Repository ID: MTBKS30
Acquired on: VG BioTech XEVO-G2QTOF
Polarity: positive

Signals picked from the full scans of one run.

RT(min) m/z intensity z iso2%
3.10 708.186 4.2e2 - -
3.10 377.085 4.1e2 - -
3.10 561.607 3.8e2 - -
3.10 913.689 3.7e2 - -
3.10 912.183 3.1e2 - -
3.10 1117.223 7.6e2 - -
3.11 543.134 6.2e2 - -
3.11 558.605 5.3e2 - -
3.11 737.165 4.4e2 - -
3.11 763.121 6.8e2 - -
3.11 737.151 3.7e2 - -
3.11 1114.183 3.4e2 - -
3.11 762.105 7.4e2 - -
3.11 561.113 7.8e2 1 -
3.11 139.039 3.8e2 - -
3.12 295.127 4.4e2 - -
3.12 762.119 6.7e2 - -
3.12 270.007 4.5e2 - -
3.12 601.093 3.8e2 - -
3.12 709.188 6.6e2 - -
3.12 763.104 3.9e2 - -
3.12 219.148 7.0e2 - -
3.12 543.139 7.0e2 2 -
3.12 601.076 3.9e2 - -
3.12 551.126 6.0e2 2 -
3.12 543.129 4.7e2 1 -
3.13 1116.229 3.9e2 - -
3.13 551.118 3.7e2 - -
3.15 158.005 4.4e2 - -
3.15 372.164 3.7e2 - -
3.15 344.134 7.7e2 - -
3.15 693.208 3.4e2 - -
3.16 454.025 3.4e2 - -
3.16 611.172 3.1e2 - -
3.16 611.165 6.0e2 1 -
3.17 517.133 3.5e2 - -
3.17 394.061 3.5e2 - -
3.17 344.127 3.2e2 - -
3.18 709.215 4.1e2 - -
3.18 357.110 3.1e2 - -
3.18 127.074 3.3e2 - -
3.18 217.155 3.3e2 - -
3.18 182.988 3.2e2 - -
3.19 354.089 4.4e2 - -
3.20 186.956 4.1e2 - -
3.21 270.010 3.4e2 - -
3.21 354.093 4.4e2 - -
3.22 353.089 5.6e2 - -
3.22 111.020 4.9e2 - -
3.22 165.047 3.2e2 - -
3.22 127.076 3.3e2 - -
3.23 158.002 6.7e2 - -
3.23 474.180 3.6e2 - -
3.23 186.954 4.5e2 - -
3.23 169.976 3.8e2 - -
3.24 130.049 3.1e2 - -
3.24 200.131 3.1e2 - -
3.24 353.085 4.5e2 - -
3.24 207.137 5.3e2 - -
3.24 164.046 6.6e2 - -
3.25 356.109 4.2e2 - -
3.25 353.088 4.6e2 - -
3.25 182.985 3.5e2 - -
3.26 200.127 4.9e2 - -
3.26 441.114 8.1e2 - -
3.26 420.187 6.5e2 1 -
3.26 393.053 4.9e2 - -
3.26 709.203 4.7e2 1 -
3.26 111.020 4.6e2 - -
3.27 186.955 5.7e2 - -
3.27 393.060 5.2e2 - -
3.27 420.183 5.9e2 - -
3.27 420.197 5.4e2 - -
3.27 127.075 3.2e2 - -
3.27 171.991 3.4e2 - -
3.27 517.136 3.1e2 1 -
3.28 478.645 4.4e2 1 -
3.28 441.119 5.9e2 - -
3.28 420.188 5.7e2 1 -
3.29 130.966 6.6e2 - -
3.29 141.958 3.3e2 - -
3.29 423.173 5.4e2 - -
3.30 182.984 3.5e2 - -
3.30 169.977 3.5e2 - -
3.31 164.038 3.3e2 - -
3.31 405.168 3.3e2 - -
3.31 393.063 4.6e2 1 -
3.31 709.191 4.8e2 1 -
3.31 128.950 4.5e2 - -
3.31 365.066 3.2e2 - -
3.32 165.054 7.3e2 - -
3.32 393.057 4.2e2 - -
3.32 186.957 4.2e2 - -
3.32 169.980 3.1e2 - -
3.33 709.200 5.4e2 - -
3.33 207.059 3.9e2 - -
3.33 130.008 3.2e2 - -
3.34 158.002 7.6e2 - -
3.34 207.067 7.3e2 - -
3.35 207.064 8.2e2 - -
3.35 534.195 5.5e2 1 -
3.35 169.978 3.8e2 - -
3.36 110.019 4.8e2 - -
3.36 534.203 5.2e2 - -
3.37 291.167 4.7e2 - -
3.37 534.193 3.9e2 - -
3.37 356.102 5.2e2 - -
3.37 212.164 4.5e2 - -
3.37 408.011 5.0e2 - -
3.38 148.060 3.7e2 - -
3.38 760.089 5.8e2 - -
3.38 1116.211 4.0e2 - -
3.38 408.027 3.2e2 - -
3.38 372.132 4.5e2 - -
3.39 408.014 6.0e2 - -
3.39 325.095 3.0e2 - -
3.39 209.153 5.5e2 - -
3.39 129.052 4.6e2 - -
3.39 375.070 3.6e2 - -
3.39 337.086 3.7e2 - -
3.39 760.104 7.4e2 - -
3.39 470.154 6.3e2 1 -
3.39 707.178 5.7e2 - -
3.40 761.100 7.8e2 - -
3.40 145.028 5.7e2 - -
3.40 560.615 3.1e2 2 -
3.40 1114.190 3.1e2 - -
3.40 175.060 7.7e2 - -
3.40 394.065 6.0e2 1 -
3.40 515.118 3.6e2 - -
3.40 763.099 4.6e2 - -
3.40 209.153 5.2e2 - -
3.40 200.126 3.4e2 - -
3.40 760.093 8.6e2 - -
3.40 139.039 7.8e2 - -
3.40 707.182 6.2e2 - -
3.40 1115.192 5.4e2 1 -
3.41 560.104 5.3e2 - -
3.41 601.085 4.6e2 - -
3.41 111.044 3.6e2 - -
3.41 157.049 8.7e2 - -
3.41 129.054 7.2e2 - -
3.41 1117.217 3.4e2 - -
3.41 559.618 5.4e2 - -
3.41 399.144 4.9e2 - -
3.41 288.017 4.1e2 - -
3.41 147.063 3.7e2 - -
3.41 377.083 3.5e2 - -
3.42 450.046 4.2e2 - -
3.42 395.062 3.6e2 1 -
3.42 377.077 3.9e2 - -
3.42 707.192 3.3e2 1 -
3.42 408.004 4.4e2 - -
3.42 394.051 3.6e2 - -
3.43 130.965 4.8e2 - -
3.43 241.171 5.9e2 - -
3.43 130.007 3.6e2 - -
3.43 392.057 3.1e2 - -
3.44 169.978 3.6e2 - -
3.44 470.153 5.4e2 - -
3.44 408.011 3.2e2 - -
3.44 534.188 3.8e2 1 -
3.45 140.106 4.2e2 - -
3.45 393.055 7.0e2 - -
3.45 175.074 3.8e2 - -
3.46 342.149 3.7e2 - -
3.46 356.101 3.7e2 - -
3.46 387.209 3.4e2 - -
3.46 177.055 6.0e2 - -
3.46 342.143 3.1e2 - -
3.47 147.118 3.3e2 - -
3.47 149.095 8.4e2 - -
3.47 226.147 5.9e2 - -
3.47 113.059 3.0e2 - -
3.47 163.112 6.8e2 - -
3.47 161.133 6.9e2 - -
3.48 226.144 7.2e2 - -
3.48 135.117 5.8e2 1 -
3.48 353.090 3.2e2 - -
3.48 595.176 7.9e2 - -
3.48 387.200 7.0e2 - -
3.48 209.153 3.1e2 - -
3.48 241.167 7.6e2 - -
3.48 225.148 7.6e2 - -
3.48 432.266 5.4e2 - -
3.48 179.034 4.0e2 - -
3.48 123.077 3.2e2 - -
3.49 432.259 5.8e2 - -
3.49 355.101 6.0e2 - -
3.49 186.956 3.2e2 - -
3.49 165.055 3.3e2 - -
3.50 355.109 5.8e2 - -
3.50 611.165 3.2e2 - -
3.50 393.053 3.5e2 - -
3.50 378.066 3.3e2 - -
3.51 595.171 8.0e2 - -
3.51 340.112 7.5e2 - -
3.51 130.005 3.8e2 - -
3.51 165.052 3.3e2 - -
3.51 237.187 4.1e2 - -
3.51 355.102 5.4e2 - -
3.52 165.056 3.9e2 - -
3.52 237.188 5.7e2 - -
3.52 164.044 3.3e2 - -
3.52 197.118 4.4e2 - -
3.53 165.053 3.2e2 - -
3.54 186.955 3.4e2 - -
3.54 197.119 5.9e2 - -
3.55 130.966 5.5e2 - -
3.55 240.157 3.1e2 - -
3.55 197.116 4.6e2 - -
3.55 207.138 4.0e2 - -
3.56 175.147 3.8e2 - -
3.56 164.046 3.2e2 - -
3.56 130.963 3.0e2 - -
3.57 337.091 5.5e2 - -
3.57 164.042 4.6e2 - -
3.57 169.977 3.9e2 - -
3.58 181.051 3.1e2 - -
3.58 355.098 4.1e2 - -
3.59 345.127 3.3e2 - -
3.59 432.150 3.9e2 - -
3.60 345.134 4.8e2 - -
3.60 128.949 4.7e2 - -
3.60 111.019 4.8e2 - -
3.60 186.957 4.2e2 - -
3.60 224.163 4.1e2 - -
3.61 355.099 3.3e2 - -
3.61 345.140 3.2e2 - -
3.61 130.966 5.6e2 - -
3.61 186.954 3.9e2 - -
3.62 110.020 5.0e2 - -
3.62 182.986 3.1e2 - -
3.63 147.043 3.2e2 - -
3.64 186.957 4.3e2 - -
3.64 130.009 3.7e2 - -
3.64 494.587 3.5e2 - -
3.67 212.115 6.8e2 1 -
3.67 158.002 7.2e2 - -
3.67 355.103 4.1e2 - -
3.68 212.119 5.4e2 - -
3.68 465.105 4.5e2 - -
3.68 493.583 4.3e2 2 -
3.68 224.167 3.4e2 - -
3.68 169.979 3.9e2 - -
3.69 171.991 3.2e2 - -
3.70 210.151 6.3e2 - -
3.71 919.271 3.5e2 - -
3.71 169.974 3.5e2 - -
3.73 935.255 5.3e2 1 -
3.73 920.253 3.6e2 - -
3.73 110.021 3.3e2 - -
3.73 465.104 3.8e2 - -
3.74 527.609 4.2e2 2 -
3.74 611.153 6.2e2 - -
3.74 506.097 4.1e2 1 -
3.74 527.622 3.5e2 - -
3.74 169.975 4.6e2 - -
3.75 526.613 4.4e2 - -
3.75 919.235 7.6e2 - -
3.75 130.967 4.0e2 - -
3.75 611.162 7.8e2 1 -
3.76 186.957 3.1e2 - -
3.76 526.619 3.5e2 - -
3.76 920.259 4.1e2 - -
3.77 130.965 3.5e2 - -
3.77 934.236 6.8e2 - -
3.77 355.103 3.8e2 - -
3.77 433.144 6.9e2 - -
3.77 110.019 3.7e2 - -
3.78 433.148 6.9e2 - -
3.78 186.954 3.8e2 - -
3.78 412.215 4.6e2 - -
3.79 919.264 6.0e2 - -
3.79 163.042 4.2e2 - -
3.79 934.239 5.2e2 - -
3.79 918.275 6.2e2 - -
3.79 207.135 3.4e2 - -
3.79 919.244 6.0e2 - -
3.80 934.260 6.8e2 - -
3.80 165.054 7.6e2 - -
3.80 572.279 4.2e2 - -
3.81 158.004 5.2e2 - -
3.81 934.272 3.4e2 - -
3.81 517.130 3.0e2 - -
3.83 197.117 6.1e2 - -
3.83 325.069 3.3e2 - -
3.83 918.238 4.3e2 1 -
3.83 359.165 3.7e2 - -
3.83 169.977 3.9e2 - -
3.84 932.256 4.4e2 - -
3.84 651.238 3.1e2 - -
3.85 572.268 5.0e2 - -
3.85 934.273 3.2e2 - -
3.85 446.187 3.0e2 - -
3.85 933.282 3.6e2 - -
3.85 130.966 4.7e2 - -
3.85 148.060 3.1e2 - -
3.85 128.951 3.8e2 - -
3.86 111.019 5.9e2 - -
3.86 110.020 4.2e2 - -
3.86 933.257 3.5e2 - -
3.86 186.955 4.4e2 - -
3.86 207.136 4.2e2 - -
3.87 650.220 8.4e2 - -
3.87 932.255 4.2e2 - -
3.88 572.277 5.0e2 1 -
3.88 207.140 4.9e2 - -
3.88 169.976 3.9e2 - -
3.89 932.241 3.7e2 - -
3.89 224.160 7.7e2 - -
3.89 207.137 5.3e2 - -
3.89 627.183 3.4e2 - -
3.90 355.100 3.1e2 - -
3.90 535.146 6.7e2 - -
3.91 916.235 4.6e2 - -
3.91 581.170 3.2e2 - -
3.91 649.120 3.1e2 - -
3.91 301.033 3.1e2 - -
3.92 449.109 8.8e2 1 -
3.92 186.957 4.3e2 - -
3.92 483.208 3.2e2 - -
3.92 614.177 4.0e2 - -
3.92 649.113 3.1e2 - -
3.92 648.199 4.3e2 1 -
3.92 207.137 3.3e2 - -
3.93 163.038 6.4e2 - -
3.94 370.244 3.2e2 - -
3.95 191.144 7.8e2 - -
3.95 163.132 4.0e2 - -
3.95 186.959 4.0e2 - -
3.95 476.186 3.1e2 - -
3.95 209.154 8.0e2 - -
3.95 158.002 8.8e2 - -
3.96 363.138 4.8e2 - -
3.96 169.978 4.0e2 - -
3.96 916.252 3.7e2 - -
3.96 133.100 3.4e2 - -
3.96 916.278 3.1e2 - -
3.97 191.142 5.4e2 - -
3.97 343.082 3.3e2 - -
3.97 169.975 3.3e2 - -
3.98 130.966 5.1e2 - -
3.98 130.009 3.8e2 - -
3.99 207.137 4.5e2 - -
3.99 465.106 4.3e2 - -
4.00 169.976 3.3e2 - -
4.00 111.020 6.4e2 - -
4.01 582.151 7.8e2 - -
4.01 343.083 4.8e2 1 -
4.01 163.040 8.2e2 1 -
4.01 582.137 3.6e2 - -
4.01 169.979 3.2e2 - -
4.01 219.101 6.4e2 - -
4.01 186.960 4.4e2 - -
4.02 611.172 4.2e2 - -
4.02 171.992 3.5e2 - -
4.03 130.008 5.1e2 - -
4.03 209.152 3.9e2 - -
4.03 465.092 3.1e2 - -
4.03 582.161 4.6e2 - -
4.03 186.957 3.6e2 - -
4.03 733.522 3.3e2 1 -
4.04 733.723 5.9e2 - -
4.04 733.927 7.2e2 1 -
4.04 734.327 5.7e2 - -
4.04 169.978 3.6e2 - -
4.04 209.155 3.5e2 - -
4.04 734.128 6.3e2 - -
4.04 219.097 4.1e2 - -
4.04 917.407 3.9e2 - -
4.04 572.276 3.6e2 - -
4.04 130.966 5.0e2 - -
4.05 916.903 4.2e2 - -
4.05 572.264 3.2e2 - -
4.05 128.951 3.8e2 - -
4.06 518.012 4.0e2 - -
4.07 734.120 3.3e2 - -
4.07 186.960 3.2e2 - -
4.08 272.544 3.5e2 - -
4.08 503.060 6.5e2 1 -
4.08 503.043 4.1e2 - -
4.08 658.015 3.1e2 1 -
4.08 183.193 3.1e2 - -
4.08 186.955 3.0e2 - -
4.08 518.014 4.4e2 - -
4.08 302.041 5.7e2 - -
4.08 289.070 5.0e2 - -
4.08 606.265 4.8e2 1 -
4.09 518.023 5.9e2 1 -
4.10 899.209 6.7e2 - -
4.11 448.086 3.2e2 - -
4.11 503.052 3.3e2 - -
4.11 289.064 4.2e2 - -
4.12 285.046 4.2e2 - -
4.12 110.019 4.8e2 - -
4.12 447.083 4.4e2 - -
4.12 544.060 3.2e2 - -
4.13 899.228 4.5e2 1 -
4.13 950.136 3.4e2 1 -
